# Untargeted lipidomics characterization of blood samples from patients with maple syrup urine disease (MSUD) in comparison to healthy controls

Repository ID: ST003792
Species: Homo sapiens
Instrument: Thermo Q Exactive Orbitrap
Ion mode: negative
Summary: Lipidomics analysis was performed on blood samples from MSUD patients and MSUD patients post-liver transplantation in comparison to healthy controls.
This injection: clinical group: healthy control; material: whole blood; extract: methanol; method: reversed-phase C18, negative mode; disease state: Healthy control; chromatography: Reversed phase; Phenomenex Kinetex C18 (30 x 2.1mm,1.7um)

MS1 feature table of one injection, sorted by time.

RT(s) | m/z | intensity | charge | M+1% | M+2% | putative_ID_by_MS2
12 | 329.0306 | 5.1e7 | 1 | 11 | - |
12 | 348.0010 | 1.4e7 | - | - | - |
12 | 611.1451 | 9.4e6 | 1 | 23 | - |
12 | 305.0691 | 2.8e6 | 2 | 20 | - |
12 | 338.0667 | 2.1e6 | - | - | - |
12 | 426.0229 | 8.2e5 | - | - | - |
12 | 338.9891 | 4.8e5 | - | - | - |
12 | 313.0531 | 8.0e7 | 1 | 20 | 13 |
12 | 291.0836 | 5.0e7 | 1 | 11 | - | C10H16N2O8 [M-H]-
12 | 343.9951 | 1.6e7 | - | - | - |
12 | 347.0401 | 1.5e7 | 1 | 11 | - |
12 | 167.0202 | 1.4e7 | - | - | - |
12 | 195.0504 | 1.4e7 | - | - | - |
12 | 335.0352 | 1.4e7 | 1 | 19 | 14 |
12 | 351.0110 | 1.3e7 | 1 | 10 | 10 |
12 | 164.0106 | 1.2e7 | 2 | 11 | - |
12 | 306.0769 | 9.6e6 | - | - | - |
12 | 156.0217 | 7.5e6 | 1 | 4 | - |
12 | 347.0035 | 6.7e6 | - | - | - |
12 | 146.0448 | 6.4e6 | - | - | - |
12 | 352.9972 | 5.8e6 | - | - | - |
12 | 366.9865 | 4.9e6 | 1 | 11 | 34 |
12 | 191.0190 | 4.5e6 | - | - | - |
12 | 408.9682 | 4.0e6 | - | - | - |
12 | 354.9941 | 3.2e6 | - | - | - |
12 | 377.0860 | 3.1e6 | - | - | - |
12 | 133.0130 | 3.1e6 | - | - | - |
12 | 132.0290 | 3.0e6 | - | - | - |
12 | 424.9438 | 2.5e6 | - | - | - |
12 | 135.0287 | 2.5e6 | - | - | - |
12 | 649.0970 | 2.2e6 | - | - | - |
12 | 356.9928 | 2.1e6 | - | - | - |
12 | 348.9978 | 1.9e6 | - | - | - |
12 | 128.0340 | 1.7e6 | - | - | - |
12 | 369.9829 | 1.6e6 | - | - | - |
12 | 134.8934 | 1.4e6 | - | - | - |
12 | 460.1765 | 1.4e6 | 1 | 22 | - |
12 | 633.1276 | 1.1e6 | - | - | - |
12 | 385.9571 | 9.5e5 | - | - | - |
12 | 261.0382 | 9.3e5 | - | - | - |
12 | 384.9596 | 7.8e5 | - | - | - |
12 | 214.0484 | 7.8e5 | - | - | - |
12 | 165.0395 | 7.3e5 | - | - | - |
12 | 671.0813 | 7.0e5 | - | - | - |
12 | 369.0221 | 6.8e5 | - | - | - |
12 | 442.9173 | 6.6e5 | - | - | - |
12 | 284.0330 | 6.5e5 | - | - | - |
12 | 328.0588 | 6.4e5 | - | - | - |
12 | 374.9789 | 6.0e5 | - | - | - |
12 | 346.0562 | 5.5e5 | - | - | - |
12 | 259.0227 | 5.5e5 | - | - | - |
12 | 272.0891 | 5.4e5 | - | - | - |
12 | 136.8904 | 5.0e5 | - | - | - |
12 | 172.9906 | 4.9e5 | - | - | - |
12 | 187.0063 | 4.7e5 | - | - | - |
12 | 168.9899 | 3.7e5 | - | - | - |
12 | 709.0336 | 3.7e5 | - | - | - |
12 | 149.0445 | 3.4e5 | - | - | - |
12 | 242.0799 | 3.4e5 | - | - | - |
12 | 129.0181 | 3.3e5 | - | - | - |
13 | 215.0325 | 6.2e7 | 1 | 7 | 33 |
13 | 145.0608 | 3.2e6 | - | - | - |
13 | 199.0374 | 1.5e6 | - | - | - |
13 | 426.9404 | 1.4e6 | - | - | - |
13 | 180.0659 | 9.3e5 | - | - | - |
13 | 440.9189 | 7.2e5 | - | - | - |
13 | 384.9964 | 6.9e5 | - | - | - |
13 | 417.0387 | 5.1e5 | - | - | - |
13 | 129.0545 | 4.9e5 | - | - | - |
13 | 203.0204 | 4.3e5 | - | - | - |
13 | 450.9531 | 4.0e5 | - | - | - |
13 | 168.0270 | 3.9e5 | - | - | - |
13 | 138.0549 | 3.7e5 | - | - | - |
13 | 131.0450 | 3.2e5 | - | - | - |
15 | 269.0884 | 7.7e6 | - | - | - |
15 | 179.0554 | 4.1e6 | 1 | 6 | - |
15 | 171.0268 | 3.4e6 | - | - | - |
15 | 146.9821 | 1.7e6 | - | - | - |
15 | 264.9524 | 1.2e6 | - | - | - |
15 | 433.0131 | 1.1e6 | - | - | - |
15 | 448.9885 | 1.1e6 | - | - | - |
15 | 223.0822 | 9.0e5 | - | - | - |
15 | 154.0613 | 7.7e5 | - | - | - |
15 | 161.0447 | 5.9e5 | - | - | - |
15 | 302.9085 | 5.7e5 | - | - | - |
15 | 530.9904 | 5.0e5 | - | - | - |
15 | 200.0541 | 4.3e5 | - | - | - |
15 | 286.9346 | 4.0e5 | - | - | - |
16 | 130.0862 | 2.5e6 | - | - | - |
16 | 239.0774 | 1.6e6 | - | - | - |
16 | 164.0709 | 1.6e6 | - | - | - |
16 | 212.0902 | 1.4e6 | - | - | - |
16 | 132.9453 | 1.1e6 | - | - | - |
16 | 312.9270 | 1.1e6 | - | - | - |
16 | 187.0008 | 1.0e6 | - | - | - |
16 | 296.9529 | 9.0e5 | - | - | - |
16 | 228.0643 | 8.5e5 | - | - | - |
16 | 492.9073 | 8.3e5 | - | - | - |
16 | 203.0822 | 6.4e5 | - | - | - |
16 | 412.9016 | 6.3e5 | - | - | - |
16 | 314.9062 | 5.9e5 | - | - | - |
16 | 387.0268 | 5.7e5 | - | - | - |
16 | 314.9244 | 5.2e5 | - | - | - |
16 | 464.9630 | 4.6e5 | - | - | - |
17 | 141.0158 | 3.0e7 | 1 | 4 | 1 |
17 | 434.9484 | 7.5e6 | 1 | 10 | 21 |
17 | 336.9715 | 7.3e6 | 1 | 8 | 13 |
17 | 418.9746 | 5.9e6 | 1 | 12 | 14 |
17 | 320.9974 | 5.1e6 | 1 | 8 | 8 |
17 | 238.9939 | 4.9e6 | 1 | 6 | 7 |
17 | 516.9515 | 4.0e6 | 1 | 11 | 20 |
17 | 223.0198 | 3.0e6 | 1 | 7 | - |
17 | 254.9680 | 2.6e6 | 1 | 8 | 17 |
17 | 403.0006 | 2.5e6 | 1 | 11 | - |
17 | 500.9778 | 2.0e6 | 1 | 14 | 15 |
17 | 598.9549 | 1.9e6 | 1 | 13 | 24 |
17 | 305.0235 | 1.7e6 | 1 | 10 | - |
17 | 410.9040 | 1.2e6 | - | - | - |
17 | 508.8810 | 9.2e5 | - | - | - |
17 | 590.8845 | 8.5e5 | - | - | - |
17 | 582.9809 | 8.4e5 | 1 | 16 | - |
17 | 606.8585 | 8.1e5 | - | - | - |
17 | 328.9010 | 7.2e5 | - | - | - |
17 | 426.8778 | 6.7e5 | - | - | - |
17 | 688.8614 | 6.6e5 | - | - | - |
17 | 680.9581 | 6.5e5 | - | - | - |
17 | 485.0038 | 6.3e5 | 1 | 13 | - |
17 | 524.8552 | 5.4e5 | - | - | - |
17 | 786.8387 | 5.3e5 | - | - | - |
17 | 608.8569 | 5.3e5 | - | - | - |
17 | 510.8787 | 5.3e5 | - | - | - |
17 | 704.8352 | 4.9e5 | - | - | - |
17 | 672.8876 | 4.8e5 | - | - | - |
17 | 574.9106 | 4.8e5 | - | - | - |
17 | 592.8826 | 4.3e5 | - | - | - |
17 | 494.9048 | 4.3e5 | - | - | - |
17 | 428.8754 | 4.3e5 | - | - | - |
17 | 313.1200 | 4.2e5 | - | - | - |
17 | 330.8983 | 4.0e5 | - | - | - |
17 | 572.9177 | 3.9e5 | - | - | - |
17 | 622.8320 | 3.8e5 | - | - | - |
17 | 770.8646 | 3.7e5 | - | - | - |
17 | 788.8382 | 3.7e5 | - | - | - |
17 | 412.8832 | 3.6e5 | - | - | - |
17 | 690.8615 | 3.6e5 | - | - | - |
17 | 868.8419 | 3.5e5 | - | - | - |
17 | 526.8525 | 3.4e5 | - | - | - |
17 | 876.9124 | 3.4e5 | - | - | - |
17 | 884.8158 | 3.4e5 | - | - | - |
17 | 706.8357 | 3.2e5 | - | - | - |
17 | 458.9671 | 3.1e5 | - | - | - |
18 | 156.9898 | 2.7e7 | 1 | 4 | 8 |
18 | 352.9453 | 4.9e6 | 1 | 9 | 22 |
18 | 532.9255 | 3.9e6 | 1 | 15 | 31 |
18 | 450.9224 | 3.7e6 | 1 | 11 | 28 |
18 | 614.9287 | 3.0e6 | 1 | 13 | 29 |
18 | 630.9027 | 2.6e6 | 1 | 15 | 35 |
18 | 712.9060 | 1.7e6 | 1 | 19 | 37 |
18 | 548.8995 | 1.6e6 | 1 | 16 | 45 |
18 | 696.9320 | 1.2e6 | 1 | 17 | 30 |
18 | 728.8800 | 1.1e6 | - | - | - |
18 | 646.8767 | 9.0e5 | - | - | - |
18 | 810.8829 | 8.7e5 | - | - | - |
18 | 794.9091 | 8.0e5 | - | - | - |
18 | 392.9380 | 7.6e5 | - | - | - |
18 | 474.9408 | 6.9e5 | - | - | - |
18 | 490.9148 | 6.5e5 | - | - | - |
18 | 654.8641 | 6.2e5 | - | - | - |
18 | 826.8567 | 6.0e5 | - | - | - |
18 | 376.9639 | 5.2e5 | - | - | - |
18 | 892.8861 | 5.1e5 | - | - | - |
18 | 908.8597 | 4.9e5 | - | - | - |
18 | 670.8380 | 4.9e5 | - | - | - |
18 | 730.8785 | 4.8e5 | - | - | - |
18 | 556.8866 | 4.8e5 | - | - | - |
18 | 752.8412 | 4.7e5 | - | - | - |
18 | 778.9351 | 4.3e5 | - | - | - |
18 | 638.8901 | 4.2e5 | - | - | - |
18 | 294.9605 | 4.2e5 | - | - | - |
18 | 812.8817 | 4.1e5 | - | - | - |
18 | 572.8607 | 4.0e5 | - | - | - |
18 | 736.8679 | 3.5e5 | - | - | - |
18 | 834.8452 | 3.5e5 | - | - | - |
18 | 648.8759 | 3.5e5 | - | - | - |
18 | 408.9118 | 3.3e5 | - | - | - |
18 | 768.8157 | 3.2e5 | - | - | - |
18 | 796.9077 | 3.1e5 | - | - | - |
20 | 367.2129 | 1.0e6 | 1 | 22 | - |
21 | 327.2180 | 4.0e5 | 1 | 17 | - |
21 | 144.0443 | 3.9e5 | - | - | - |
22 | 564.2583 | 3.7e5 | 1 | 32 | - |
23 | 145.0971 | 5.7e5 | 1 | 6 | - |
23 | 367.1587 | 3.2e5 | - | - | - |
28 | 351.2180 | 7.6e5 | 1 | 24 | 2 |
33 | 157.1224 | 3.1e5 | 1 | 10 | - |
34 | 448.3073 | 7.2e5 | 1 | 26 | 5 |
45 | 311.2231 | 1.6e6 | 1 | 20 | 2 | C18H31O4-
53 | 171.1382 | 4.0e5 | 1 | 11 | - |
61 | 223.0281 | 4.2e5 | 1 | 3 | 10 |
86 | 201.0249 | 7.7e5 | 1 | 3 | - |
86 | 235.9735 | 4.5e5 | - | - | - |
86 | 234.9756 | 3.9e5 | - | - | - |
87 | 295.2279 | 1.5e6 | 1 | 19 | 2 |
88 | 265.1480 | 6.1e5 | 1 | 13 | 5 |
89 | 445.2000 | 8.5e5 | 1 | 24 | 4 |
90 | 319.2280 | 5.9e5 | 1 | 20 | - |
90 | 293.2125 | 5.1e5 | 1 | 20 | - |
91 | 297.1531 | 7.9e5 | 1 | 17 | 4 |
92 | 494.2893 | 3.9e5 | 1 | 29 | 5 |
92 | 413.1972 | 3.5e5 | 1 | 27 | 4 |
92 | 473.2183 | 3.1e6 | 1 | 29 | 5 |
95 | 319.2280 | 6.5e5 | 1 | 21 | 3 |
97 | 199.1696 | 2.2e6 | 1 | 13 | 1 |
100 | 295.2279 | 2.7e6 | 1 | 19 | 3 |
101 | 297.2434 | 6.4e6 | 1 | 20 | 2 | C18H33O3-
102 | 478.2941 | 4.8e5 | 1 | 24 | - |
102 | 311.1688 | 3.5e6 | 1 | 19 | 5 |
104 | 674.1836 | 2.0e6 | 1 | 43 | 10 |
104 | 632.1731 | 1.2e6 | 1 | 39 | 9 |
104 | 674.2192 | 6.9e5 | 1 | 45 | 10 |
106 | 619.2894 | 3.5e5 | 1 | 31 | 8 |
106 | 544.2685 | 3.4e5 | 1 | 27 | - |
108 | 225.1856 | 1.1e6 | 1 | 14 | - |
108 | 378.2416 | 2.4e6 | 1 | 19 | 3 |
109 | 271.2280 | 8.1e5 | 1 | 17 | - |
110 | 526.3151 | 1.2e6 | 1 | 29 | 4 |
110 | 269.2123 | 4.3e5 | 1 | 18 | - |
111 | 293.1794 | 4.0e5 | 1 | 16 | 5 |
112 | 299.2592 | 5.5e5 | 1 | 20 | 2 |
112 | 325.1844 | 5.2e6 | 1 | 20 | 4 | C18H29O3S-
112 | 424.2473 | 4.0e5 | 1 | 24 | - |
114 | 496.2683 | 1.7e6 | 1 | 24 | - |
114 | 571.2891 | 1.1e6 | 1 | 29 | 5 | LPI 16:0, C25H49O12P [M-H]-
114 | 452.2785 | 1.0e6 | 1 | 24 | 4 |
114 | 380.2573 | 1.1e6 | 1 | 19 | 2 |
115 | 552.3310 | 7.4e5 | 1 | 32 | 6 |
116 | 638.3315 | 7.7e5 | 1 | 30 | 8 |
117 | 379.2530 | 4.9e5 | - | - | - |
117 | 450.2628 | 3.9e5 | 1 | 22 | - | LPE 16:1, C21H42NO7P [M-H]-
119 | 409.2362 | 1.5e6 | 1 | 22 | 3 |
119 | 626.3466 | 4.5e5 | 1 | 33 | 6 |
120 | 522.2838 | 2.1e6 | 1 | 27 | 67 |
120 | 540.3308 | 1.1e6 | 1 | 26 | 5 |
121 | 339.1999 | 5.0e6 | 1 | 21 | 5 |
121 | 602.3466 | 3.2e6 | 1 | 34 | 7 |
121 | 578.3464 | 1.3e7 | 1 | 32 | 6 |
121 | 504.3095 | 5.4e5 | 1 | 32 | - | C25H47NO7P-
121 | 589.2848 | 3.4e5 | 2 | 67 | - |
122 | 438.2626 | 3.6e5 | 1 | 21 | - |
123 | 435.2517 | 3.7e5 | 1 | 23 | - |
123 | 500.2784 | 1.0e7 | 1 | 28 | 5 |
123 | 581.2874 | 1.3e6 | 2 | 69 | - |
124 | 476.2782 | 3.4e6 | 1 | 25 | 4 | LPE 18:2, C23H44NO7P [M-H]-
125 | 301.2173 | 1.3e6 | 1 | 23 | - |
125 | 664.4199 | 6.3e5 | 1 | 38 | - |
125 | 458.3489 | 6.0e5 | 1 | 30 | - |
126 | 227.2012 | 1.2e7 | 1 | 15 | 1 |
126 | 1093.6136 | 1.3e6 | 1 | 59 | 24 |
126 | 595.3033 | 3.2e5 | 2 | 59 | - |
127 | 277.2171 | 3.4e6 | 1 | 20 | 2 |
127 | 526.2927 | 1.0e6 | 1 | 30 | 7 |
127 | 450.2627 | 6.3e5 | 1 | 21 | - |
127 | 297.2434 | 6.9e5 | 1 | 22 | - |
128 | 299.2590 | 1.0e6 | 1 | 23 | - | C18H35O3-
128 | 604.3621 | 9.8e5 | 1 | 34 | 9 |
128 | 554.3460 | 9.1e7 | 1 | 29 | 6 |
128 | 480.3092 | 4.5e6 | 1 | 24 | 4 | C23H47NO7P-
128 | 1049.6787 | 4.0e6 | 1 | 55 | 18 |
128 | 540.3307 | 1.6e6 | 1 | 29 | 5 |
128 | 636.3500 | 7.8e5 | 1 | 33 | - |
129 | 1019.6319 | 2.8e6 | 1 | 52 | 16 |
129 | 281.2484 | 2.3e6 | 1 | 23 | - |
129 | 484.3642 | 9.3e5 | 1 | 31 | - | C27H50NO6-
130 | 524.2992 | 5.4e7 | 1 | 27 | 5 |
130 | 599.3201 | 4.5e6 | 1 | 32 | 7 | LPI 18:0, C27H53O12P [M-H]-
130 | 640.3468 | 6.3e5 | 1 | 32 | - | C29H55NO12P-
130 | 546.2813 | 5.7e5 | 1 | 20 | - |
130 | 684.4097 | 4.2e5 | - | - | - |
130 | 502.2941 | 4.2e5 | 1 | 37 | - |
130 | 538.3150 | 4.0e5 | - | - | - |
131 | 452.2782 | 3.2e7 | 1 | 24 | 4 | LPE 16:0, C21H44NO7P [M-H]-
131 | 654.3625 | 1.8e6 | 1 | 33 | - |
131 | 947.6107 | 6.4e5 | 1 | 49 | - |
131 | 608.3207 | 5.4e5 | 1 | 25 | - |
131 | 977.5848 | 5.1e5 | - | - | - |
131 | 729.3835 | 3.7e5 | 1 | 38 | - |
132 | 253.2170 | 1.1e7 | 1 | 18 | 1 |
132 | 622.3362 | 1.5e6 | 1 | 30 | - |
132 | 467.3741 | 1.0e6 | 1 | 31 | - |
132 | 534.2812 | 3.6e5 | - | - | - |
132 | 973.6262 | 3.1e5 | - | - | - |
133 | 580.3620 | 1.2e7 | 1 | 32 | 6 |
133 | 327.2329 | 4.7e6 | 1 | 23 | - |
133 | 682.3941 | 5.5e5 | 1 | 36 | - |
133 | 550.3149 | 4.7e5 | 1 | 36 | - |
133 | 506.3245 | 3.9e5 | 1 | 31 | - |
133 | 537.4159 | 9.4e5 | 1 | 35 | - |
133 | 141.0156 | 7.3e5 | - | - | - |
133 | 630.3778 | 3.1e5 | 1 | 41 | - |
134 | 407.3167 | 3.1e5 | - | - | - |
135 | 478.2938 | 1.8e7 | 1 | 26 | - | LPE 18:1, C23H46NO7P [M-H]-
135 | 650.3676 | 1.9e6 | 1 | 33 | - |
135 | 538.3513 | 1.8e6 | 1 | 27 | - |
135 | 437.2672 | 1.2e6 | 1 | 24 | - |
135 | 386.2735 | 6.2e5 | 1 | 26 | - |
135 | 581.2874 | 6.2e5 | 2 | 68 | - |
135 | 443.2947 | 4.2e5 | 1 | 22 | - |
136 | 540.3671 | 3.7e6 | 1 | 30 | 5 |
136 | 528.3094 | 3.4e6 | 1 | 32 | 7 | LPE 22:4, C27H48NO7P [M-H]-
136 | 303.2328 | 4.5e7 | 1 | 22 | 2 |
136 | 241.2170 | 3.6e6 | 1 | 15 | - |
136 | 607.4738 | 5.6e5 | - | - | - |
136 | 606.3778 | 4.3e5 | 1 | 37 | - |
136 | 385.2361 | 4.2e5 | 1 | 28 | - |
137 | 568.3619 | 1.8e6 | 1 | 31 | 8 |
137 | 1121.6462 | 6.3e5 | 1 | 63 | 31 |
137 | 578.3464 | 4.6e5 | 1 | 32 | - |
138 | 279.2328 | 8.0e7 | 1 | 20 | 2 |
138 | 436.2832 | 2.0e7 | 1 | 24 | - |
138 | 438.2998 | 3.1e6 | 1 | 24 | - |
138 | 361.2360 | 7.7e5 | 1 | 24 | - |
138 | 740.4723 | 7.3e5 | 1 | 38 | - |
138 | 445.3323 | 7.3e5 | 1 | 30 | - |
138 | 678.3990 | 6.6e5 | 1 | 39 | - |
138 | 223.0279 | 5.8e5 | - | - | - |
138 | 239.0593 | 4.3e5 | - | - | - |
138 | 609.5282 | 3.7e5 | 1 | 46 | - |
138 | 209.4914 | 3.4e5 | - | - | - |
139 | 566.3826 | 1.4e6 | 1 | 27 | 5 |
139 | 466.2938 | 5.4e5 | 1 | 22 | - |
140 | 690.3991 | 3.5e5 | - | - | - |
140 | 539.4317 | 1.1e6 | 1 | 37 | 8 |
140 | 898.5086 | 6.8e5 | - | - | - |
140 | 901.5278 | 4.1e5 | - | - | - |
141 | 462.2991 | 3.8e6 | 1 | 25 | - |
141 | 329.2487 | 3.0e6 | 1 | 23 | 3 |
141 | 267.2329 | 1.9e6 | 1 | 17 | - |
141 | 464.3154 | 7.2e5 | 1 | 26 | - |
141 | 486.3800 | 5.4e5 | 1 | 29 | - |
142 | 594.3414 | 1.3e6 | 1 | 31 | - |
142 | 561.3796 | 8.9e5 | 1 | 38 | - |
142 | 708.4459 | 3.9e5 | 1 | 43 | - |
143 | 305.1973 | 5.2e5 | 1 | 16 | - |
143 | 562.3515 | 4.7e5 | 1 | 32 | - |
144 | 890.5034 | 9.7e5 | 1 | 49 | - |
144 | 568.3618 | 7.1e5 | 1 | 26 | - |
144 | 664.3810 | 4.3e5 | - | - | - |
144 | 899.5117 | 3.4e5 | - | - | - |
144 | 447.3481 | 3.4e5 | 1 | 34 | - |
145 | 255.2326 | 2.6e8 | 1 | 17 | 1 |
145 | 582.3775 | 3.9e7 | 1 | 32 | 7 |
145 | 511.4728 | 4.9e6 | 1 | 34 | - |
145 | 305.2485 | 3.5e6 | 1 | 21 | - |
145 | 337.2360 | 2.1e6 | 1 | 18 | - |
145 | 508.3403 | 1.6e6 | 1 | 30 | - | C25H51NO7P-
145 | 949.5291 | 9.0e5 | 1 | 62 | 22 |
145 | 270.1698 | 7.2e5 | - | - | - |
145 | 450.2989 | 6.8e5 | 1 | 28 | - |
145 | 918.5345 | 3.8e5 | 1 | 45 | - |
146 | 874.5086 | 7.0e6 | 1 | 52 | 21 |
146 | 585.5282 | 1.4e6 | 1 | 35 | - |
146 | 900.5241 | 7.7e5 | - | - | - |
146 | 271.2865 | 4.0e5 | - | - | - |
146 | 865.5078 | 3.6e5 | - | - | - |
147 | 480.3095 | 1.5e7 | 1 | 25 | 4 |
147 | 902.5399 | 1.8e6 | 1 | 48 | - |
147 | 608.3934 | 5.3e5 | 1 | 43 | - |
147 | 818.4823 | 4.3e5 | 1 | 43 | 23 |
147 | 578.3464 | 4.3e5 | 1 | 26 | - |
147 | 590.3826 | 3.4e5 | - | - | - |
148 | 695.3120 | 8.1e6 | 1 | 41 | 11 |
148 | 904.5549 | 1.2e6 | 1 | 45 | 25 |
148 | 882.5138 | 5.5e5 | - | - | - |
148 | 698.2866 | 4.4e5 | - | - | - |
148 | 891.5283 | 4.3e5 | 1 | 63 | - |
148 | 795.2736 | 3.4e5 | - | - | - |
149 | 917.5478 | 1.6e6 | - | - | - |
149 | 593.4788 | 1.1e6 | 1 | 44 | - |
149 | 872.4929 | 1.0e6 | 1 | 51 | - | C44H75NO14P-
149 | 864.5608 | 9.2e5 | 1 | 45 | 25 |
149 | 506.3251 | 4.3e5 | - | - | - |
149 | 537.4886 | 3.6e5 | 1 | 31 | - |
149 | 844.4978 | 3.3e5 | 1 | 47 | - |
150 | 281.2484 | 1.5e8 | 1 | 20 | 2 |
150 | 563.5043 | 2.7e6 | 1 | 40 | - |
150 | 802.4877 | 1.7e6 | 1 | 45 | 21 |
150 | 363.2517 | 1.4e6 | 1 | 23 | - |
150 | 611.5444 | 1.0e6 | 1 | 49 | 11 |
150 | 205.6374 | 6.5e5 | - | - | - |
150 | 933.5347 | 6.3e5 | 1 | 54 | - |
150 | 465.3041 | 1.4e7 | 1 | 29 | - |
150 | 858.5136 | 5.7e6 | 1 | 48 | - |
150 | 331.2642 | 5.7e6 | 1 | 23 | - |
150 | 703.4557 | 1.7e6 | 1 | 37 | 11 |
150 | 568.3983 | 1.4e6 | - | - | - |
150 | 389.2909 | 7.0e5 | 1 | 24 | - |
150 | 591.3898 | 5.7e5 | - | - | - |
150 | 826.4879 | 3.8e5 | 1 | 46 | - |
150 | 606.3781 | 3.6e5 | - | - | - |
150 | 800.4722 | 3.2e5 | - | - | - |
